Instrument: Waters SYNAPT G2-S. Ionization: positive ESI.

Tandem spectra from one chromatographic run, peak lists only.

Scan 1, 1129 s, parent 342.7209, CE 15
**10-50%** 152.106, 163.127, 193.134, 201.134, 245.171, 249.160, 291.178, 305.180
**>50%** 313.181, 313.188

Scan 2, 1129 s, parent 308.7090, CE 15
**10-50%** 66.047, 112.075, 117.139, 122.061, 134.994
**>50%** 121.065, 153.004, 180.105, 204.143, 249.159

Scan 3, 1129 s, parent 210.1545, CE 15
**10-50%** 177.082
**>50%** 133.013, 174.102, 180.067, 194.083, 200.110, 210.156

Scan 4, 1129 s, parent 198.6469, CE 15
**10-50%** 137.059, 139.096, 140.087, 143.114, 150.058, 168.101
**>50%** 121.074, 173.120

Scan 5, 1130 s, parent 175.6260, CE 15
**10-50%** 96.934, 97.121, 116.137, 128.896, 136.091, 154.165, 162.901
**>50%** 131.991, 166.963, 172.056

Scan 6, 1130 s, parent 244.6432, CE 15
**>50%** 86.013, 94.064, 118.095, 155.095, 164.987, 173.070, 192.003, 202.087, 202.098, 207.031

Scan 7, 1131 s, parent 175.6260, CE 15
**>50%** 112.072, 117.136, 134.991, 136.040, 158.070

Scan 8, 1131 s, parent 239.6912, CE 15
**10-50%** 164.107, 175.121, 177.065, 183.135, 206.091, 210.157
**>50%** 112.078, 117.139, 137.072, 235.148

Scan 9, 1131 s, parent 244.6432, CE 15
**10-50%** 81.071, 93.070, 112.077, 208.028
**>50%** 107.084, 135.117, 136.114, 190.999, 191.006, 218.152

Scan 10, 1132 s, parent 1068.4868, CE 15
**10-50%** 155.070, 413.178, 431.192, 782.676, 866.337, 904.381, 1012.581, 1046.734
**>50%** 69.035, 1068.485

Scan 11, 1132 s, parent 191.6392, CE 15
**10-50%** 83.070, 134.996, 149.957, 184.202
**>50%** 61.037, 127.122, 153.020, 189.060

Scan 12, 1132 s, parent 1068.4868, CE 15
**10-50%** 70.038, 156.073, 259.118, 345.154, 431.189, 603.274, 1052.483
**>50%** 69.034, 155.070, 1068.485

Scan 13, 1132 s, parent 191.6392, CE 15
**10-50%** 115.002
**>50%** 115.609, 173.965

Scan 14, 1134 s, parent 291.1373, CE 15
**10-50%** 150.095, 165.131, 189.057, 190.062, 193.099, 196.120, 235.142, 265.203, 291.137
**>50%** 125.109

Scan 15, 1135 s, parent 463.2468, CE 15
**10-50%** 217.060, 238.145, 283.720, 362.379, 370.929, 405.179, 406.175, 434.913, 463.243
**>50%** 404.172

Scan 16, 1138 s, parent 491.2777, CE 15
**<10%** 191.107, 236.127, 276.161, 312.177, 434.210
**10-50%** 294.170, 414.196, 433.207, 491.278
**>50%** 432.205

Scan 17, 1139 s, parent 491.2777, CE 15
**<10%** 163.112, 191.105, 295.172, 414.197
**10-50%** 276.160, 294.168, 386.200, 433.208, 491.279
**>50%** 432.205

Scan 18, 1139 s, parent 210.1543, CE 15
**10-50%** 64.935, 121.001, 124.114, 124.125, 135.098, 197.768, 198.900
**>50%** 125.004, 173.113, 189.060

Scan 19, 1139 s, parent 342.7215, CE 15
**10-50%** 146.087, 223.118
**>50%** 134.994, 166.085, 193.136, 284.154, 313.186, 313.686, 316.711, 342.718

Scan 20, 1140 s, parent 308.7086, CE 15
**10-50%** 252.126
**>50%** 132.075, 134.991, 182.952, 193.136, 236.165, 249.161, 251.143, 278.170, 291.171

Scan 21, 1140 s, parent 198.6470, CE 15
**>50%** 81.071, 92.098, 138.093, 138.958, 149.093

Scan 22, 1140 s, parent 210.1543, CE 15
**10-50%** 112.068, 143.117
**>50%** 194.965

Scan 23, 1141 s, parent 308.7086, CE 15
**>50%** 86.063, 139.099, 163.113, 166.088, 180.103, 190.124, 192.133, 249.160, 250.142, 278.184

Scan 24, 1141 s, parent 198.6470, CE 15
**10-50%** 79.053, 84.047, 88.003
**>50%** 94.070, 100.112, 148.111, 148.117, 150.043, 168.798, 195.125

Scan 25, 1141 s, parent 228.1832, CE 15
**>50%** 83.051, 92.059, 104.050, 127.085, 143.844, 150.095, 155.130, 159.083, 165.090, 175.111

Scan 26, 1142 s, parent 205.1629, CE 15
**10-50%** 118.078, 123.081, 164.076
**>50%** 77.040, 91.054, 93.071, 143.116, 166.078, 178.087, 180.105

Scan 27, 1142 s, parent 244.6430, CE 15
**10-50%** 134.092, 150.089, 152.143, 190.098, 208.029, 224.128, 225.045
**>50%** 191.003, 207.032, 208.038

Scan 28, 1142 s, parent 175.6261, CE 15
**10-50%** 67.055, 123.094, 145.018, 152.145, 160.099, 166.083
**>50%** 143.116

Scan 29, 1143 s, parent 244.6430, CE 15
**10-50%** 100.053, 106.065, 117.141, 119.049, 122.014, 147.954, 162.969, 208.034
**>50%** 191.001, 207.033

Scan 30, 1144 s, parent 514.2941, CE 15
**10-50%** 153.117, 289.196, 307.206, 325.214, 454.234, 455.242, 456.222, 486.235
**>50%** 455.222, 514.296

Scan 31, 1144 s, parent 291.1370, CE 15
**<10%** 107.088, 115.056, 118.065, 150.057, 169.035, 171.115, 177.091, 234.108, 291.135
**>50%** 125.110

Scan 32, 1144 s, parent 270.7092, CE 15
**10-50%** 121.064, 132.073, 150.092, 176.142, 187.120, 188.147, 194.084, 210.146, 249.162
**>50%** 252.126

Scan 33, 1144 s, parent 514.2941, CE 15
**10-50%** 204.138, 317.181, 328.123, 454.239, 455.211, 456.220, 457.222, 457.231
**>50%** 455.223, 514.288

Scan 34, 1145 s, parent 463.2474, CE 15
**10-50%** 69.072, 161.058, 207.932, 233.121, 236.128, 436.218, 437.001, 450.090, 463.246
**>50%** 404.173

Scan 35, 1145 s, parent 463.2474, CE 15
**10-50%** 69.035, 81.072, 208.015, 266.136, 293.720, 392.135, 405.179, 416.985
**>50%** 404.171, 463.247

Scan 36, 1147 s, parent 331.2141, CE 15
**>50%** 137.059, 177.116, 189.127, 269.270, 272.140, 291.130, 291.143, 301.678, 301.684, 312.180

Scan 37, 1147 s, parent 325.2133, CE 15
**<10%** 111.081, 153.092, 205.118
**10-50%** 95.088, 216.231, 239.149, 267.143, 295.975
**>50%** 266.139, 268.263

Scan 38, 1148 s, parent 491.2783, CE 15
**<10%** 387.199, 414.201, 434.209
**10-50%** 163.110, 276.160, 294.170, 414.190, 433.209, 491.280
**>50%** 432.206

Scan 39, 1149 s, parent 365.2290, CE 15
**10-50%** 204.930, 215.917, 335.692
**>50%** 61.072, 193.044, 243.105, 279.909, 295.884, 306.142, 335.187

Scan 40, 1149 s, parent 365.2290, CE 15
**10-50%** 80.984, 126.113, 180.122, 300.143, 337.672
**>50%** 134.013, 225.131, 310.274, 341.273, 350.765

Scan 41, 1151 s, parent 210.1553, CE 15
**>50%** 55.055, 99.069, 122.094, 137.073, 153.090, 164.106, 173.099, 196.974, 210.158

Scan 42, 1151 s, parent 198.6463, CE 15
**10-50%** 73.343, 169.106
**>50%** 86.376, 125.104, 150.414, 175.097, 183.284

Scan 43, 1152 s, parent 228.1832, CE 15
**>50%** 100.073, 105.055, 131.084, 139.055, 141.111, 151.039, 164.951, 182.934, 192.981, 200.120

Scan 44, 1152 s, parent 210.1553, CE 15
**10-50%** 82.935, 92.050, 95.059, 124.076, 157.099
**>50%** 105.071, 135.055

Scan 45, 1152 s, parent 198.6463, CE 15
**>50%** 109.067, 116.948, 138.093, 140.073

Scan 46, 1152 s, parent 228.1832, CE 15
**10-50%** 112.076, 120.997, 149.097, 177.093
**>50%** 85.088, 124.076, 128.124, 169.082, 187.073, 213.080

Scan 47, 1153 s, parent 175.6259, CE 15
**10-50%** 150.073, 167.809
**>50%** 51.930, 94.954, 96.083, 118.143, 144.060, 151.092, 158.838, 166.955

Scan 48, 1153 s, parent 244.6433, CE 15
**10-50%** 106.073, 115.005, 148.075, 151.098, 163.931, 168.103, 181.136, 188.982, 234.105
**>50%** 207.031

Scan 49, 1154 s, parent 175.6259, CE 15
**10-50%** 96.052, 117.142, 150.043
**>50%** 74.099, 104.077, 164.069

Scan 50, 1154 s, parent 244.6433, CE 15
**10-50%** 109.027, 140.946, 148.934, 164.985, 208.043, 224.090, 234.112
**>50%** 191.001, 192.007, 207.033

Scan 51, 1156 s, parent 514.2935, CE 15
**10-50%** 176.143, 253.304, 317.191, 340.841, 427.226, 454.236, 456.224, 458.331
**>50%** 455.221, 514.296

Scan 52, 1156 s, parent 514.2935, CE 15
**<10%** 159.119, 459.332
**10-50%** 335.217, 408.482, 454.235, 455.223, 455.242, 456.221, 459.435
**>50%** 514.294

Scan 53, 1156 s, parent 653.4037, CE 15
**10-50%** 368.387, 418.155, 420.052
**>50%** 105.070, 366.651, 407.670, 473.276, 505.072, 616.216, 622.621

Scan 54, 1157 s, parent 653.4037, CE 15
**10-50%** 103.112, 249.124, 269.160, 415.286, 594.152
**>50%** 508.756, 535.324, 593.372, 625.768, 634.563

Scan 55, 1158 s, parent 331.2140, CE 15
**10-50%** 112.075, 125.106, 189.126, 276.232, 291.138
**>50%** 126.091, 158.126, 203.127, 272.144, 312.177

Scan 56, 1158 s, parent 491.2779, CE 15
**<10%** 163.112, 276.163, 386.196, 433.200, 433.213, 434.208, 491.284
**10-50%** 294.170, 491.273
**>50%** 432.204

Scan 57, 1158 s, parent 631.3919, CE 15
**10-50%** 229.123, 335.195, 565.638
**>50%** 119.087, 148.085, 225.128, 571.345, 572.743, 573.706, 575.242

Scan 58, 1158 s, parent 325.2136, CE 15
**<10%** 210.110, 267.147
**10-50%** 153.093, 206.120, 238.103, 238.141, 267.140, 268.264, 325.213
**>50%** 266.139

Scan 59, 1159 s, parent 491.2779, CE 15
**<10%** 415.196, 434.211
**10-50%** 179.203, 294.170, 414.195, 433.203, 433.212, 434.201, 491.278
**>50%** 432.204

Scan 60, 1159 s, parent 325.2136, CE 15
**<10%** 165.093, 265.158
**10-50%** 107.087, 192.136, 210.151, 211.152, 268.155, 268.264, 325.214
**>50%** 266.139

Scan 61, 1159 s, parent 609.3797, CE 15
**10-50%** 119.086, 512.702, 517.289, 601.875
**>50%** 105.070, 147.081, 177.117, 233.061, 367.796, 541.965

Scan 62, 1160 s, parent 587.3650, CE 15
**10-50%** 149.069, 225.128, 496.656, 558.818, 580.872, 585.241
**>50%** 89.061, 105.072, 147.082, 587.371

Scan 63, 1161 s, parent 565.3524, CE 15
**>50%** 105.070, 147.080, 148.085, 318.955, 363.235, 366.125, 443.171, 476.044, 543.459, 555.036

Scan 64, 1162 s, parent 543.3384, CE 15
**10-50%** 121.065, 126.094, 147.084, 209.089, 374.128, 465.041, 471.722, 479.724, 499.263
**>50%** 105.070

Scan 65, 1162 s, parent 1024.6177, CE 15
**<10%** 131.086, 133.087, 149.097, 225.129, 226.132, 251.145, 1007.601, 1008.594
**10-50%** 147.081
**>50%** 1024.620

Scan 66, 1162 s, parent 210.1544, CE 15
**10-50%** 72.759, 171.113, 174.374, 189.619, 200.725
**>50%** 183.097, 201.637

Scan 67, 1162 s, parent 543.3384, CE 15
**10-50%** 89.061, 106.076, 121.065, 122.067, 126.092, 147.082, 487.241, 487.248, 527.176
**>50%** 105.071

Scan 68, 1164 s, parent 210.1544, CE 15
**10-50%** 152.088, 194.956
**>50%** 95.050, 112.077, 126.961, 137.071, 175.188, 189.108

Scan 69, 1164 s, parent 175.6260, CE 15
**10-50%** 90.124, 105.088, 107.047, 133.100, 136.164, 145.161, 149.058, 150.903
**>50%** 68.964, 111.885

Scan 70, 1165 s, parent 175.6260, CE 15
**10-50%** 115.054, 136.020, 151.095, 156.066, 163.083
**>50%** 158.965, 166.145, 167.119

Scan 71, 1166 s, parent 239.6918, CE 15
**10-50%** 98.053, 112.077, 113.081, 154.126, 169.105
**>50%** 181.107, 193.100, 210.152, 210.164, 221.169

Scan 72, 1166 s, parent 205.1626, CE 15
**10-50%** 91.055, 118.074, 120.083, 122.069, 136.041, 164.109
**>50%** 119.101, 121.067, 133.100, 143.117

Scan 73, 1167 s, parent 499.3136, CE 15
**10-50%** 119.086, 413.355, 440.185
**>50%** 105.071, 106.077, 133.088, 165.075, 243.900, 440.223, 444.352

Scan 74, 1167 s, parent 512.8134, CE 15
**10-50%** 180.100, 261.161, 317.190, 427.223, 453.205, 454.199, 455.244, 456.226
**>50%** 454.235, 455.221

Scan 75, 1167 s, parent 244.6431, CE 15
**10-50%** 79.054, 121.102, 126.036, 167.091, 191.001, 192.010, 193.828, 225.043
**>50%** 203.085, 224.132

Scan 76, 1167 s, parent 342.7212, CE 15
**10-50%** 307.172, 315.203, 339.138
**>50%** 173.095, 178.089, 227.137, 244.169, 257.106, 313.185, 315.191

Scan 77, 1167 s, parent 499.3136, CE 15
**10-50%** 89.061, 121.066, 147.082, 149.097, 150.091, 444.204, 444.219
**>50%** 105.071, 440.220, 444.350

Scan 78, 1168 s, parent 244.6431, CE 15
**10-50%** 109.089, 134.093, 191.001
**>50%** 95.087, 120.869, 121.087, 155.934, 207.031, 207.035, 208.170

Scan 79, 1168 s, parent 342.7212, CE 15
**10-50%** 79.056, 180.103, 181.075, 181.108, 201.130, 242.179, 309.981, 313.687
**>50%** 198.089, 313.182

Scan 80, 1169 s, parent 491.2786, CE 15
**<10%** 310.264, 382.764, 386.200, 414.192, 433.200, 434.214
**10-50%** 294.169, 433.208, 491.280
**>50%** 432.206

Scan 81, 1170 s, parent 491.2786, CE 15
**<10%** 163.113, 168.064, 294.171, 386.202, 433.200, 433.211, 434.209
**10-50%** 414.195, 491.276
**>50%** 432.205

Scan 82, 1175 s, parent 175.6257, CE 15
**>50%** 105.068, 136.039, 138.014, 143.117, 144.122

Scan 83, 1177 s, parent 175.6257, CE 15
**10-50%** 136.075, 143.117, 145.085
**>50%** 149.063, 164.072

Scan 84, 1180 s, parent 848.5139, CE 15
**<10%** 89.060, 121.066, 147.081, 374.218, 832.492
**10-50%** 105.071, 133.088, 225.127, 831.493
**>50%** 848.515

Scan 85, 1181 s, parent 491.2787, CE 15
**<10%** 190.122, 386.197, 414.192, 434.206
**10-50%** 294.171, 295.173, 432.213, 433.205, 491.280
**>50%** 432.204

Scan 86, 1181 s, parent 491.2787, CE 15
**<10%** 163.114, 191.105, 219.100, 387.207, 415.195, 431.195
**10-50%** 294.168, 433.207, 491.277
**>50%** 432.204

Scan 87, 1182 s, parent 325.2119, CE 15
**<10%** 123.082, 268.140, 310.317
**10-50%** 153.091, 210.155, 238.147, 252.126, 268.262, 325.211
**>50%** 266.139

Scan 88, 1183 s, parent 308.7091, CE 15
**10-50%** 149.027, 150.052, 168.105, 235.146, 253.113, 267.005
**>50%** 91.055, 134.994, 249.162, 251.137

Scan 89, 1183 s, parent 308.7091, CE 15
**10-50%** 112.095, 134.991, 136.114, 152.073, 153.116, 193.908, 244.132
**>50%** 156.097, 249.158, 252.123

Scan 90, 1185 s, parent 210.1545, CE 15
**10-50%** 80.012, 144.994, 152.118
**>50%** 136.114, 148.077, 170.795

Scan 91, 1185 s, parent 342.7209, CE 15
**>50%** 95.086, 105.073, 127.944, 175.114, 190.127, 284.148, 313.186, 313.689, 313.855, 315.972

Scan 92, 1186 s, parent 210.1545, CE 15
**10-50%** 74.639, 152.022
**>50%** 138.582, 148.707, 180.084, 188.024

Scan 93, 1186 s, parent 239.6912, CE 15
**10-50%** 58.067, 94.066, 100.068, 150.059, 151.085, 163.096, 164.074, 224.093
**>50%** 210.159, 234.125

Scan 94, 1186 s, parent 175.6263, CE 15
**10-50%** 146.174, 150.087, 161.116
**>50%** 94.075, 145.830

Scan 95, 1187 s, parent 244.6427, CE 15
**10-50%** 58.066, 132.922, 157.097, 179.955, 191.001, 206.113, 207.028, 219.152
**>50%** 95.086, 207.038

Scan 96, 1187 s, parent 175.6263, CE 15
**10-50%** 120.082, 121.099, 132.082
**>50%** 65.041, 88.022, 121.064, 143.114

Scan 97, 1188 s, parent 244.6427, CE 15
**>50%** 58.066, 119.087, 120.081, 125.109, 143.119, 152.104, 177.976, 197.099, 207.034, 243.115

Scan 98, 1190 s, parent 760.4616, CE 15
**10-50%** 89.062, 91.054, 133.085, 151.072, 222.147, 225.124, 294.172, 744.448
**>50%** 743.439, 760.461

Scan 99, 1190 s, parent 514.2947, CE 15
**10-50%** 136.116, 209.130, 250.165, 427.227, 455.232, 456.225, 456.245, 459.205
**>50%** 455.221, 514.295

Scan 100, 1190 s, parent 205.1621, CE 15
**10-50%** 107.089, 117.140, 165.077, 180.104
**>50%** 135.080, 136.039, 143.118, 164.073, 167.089, 178.085
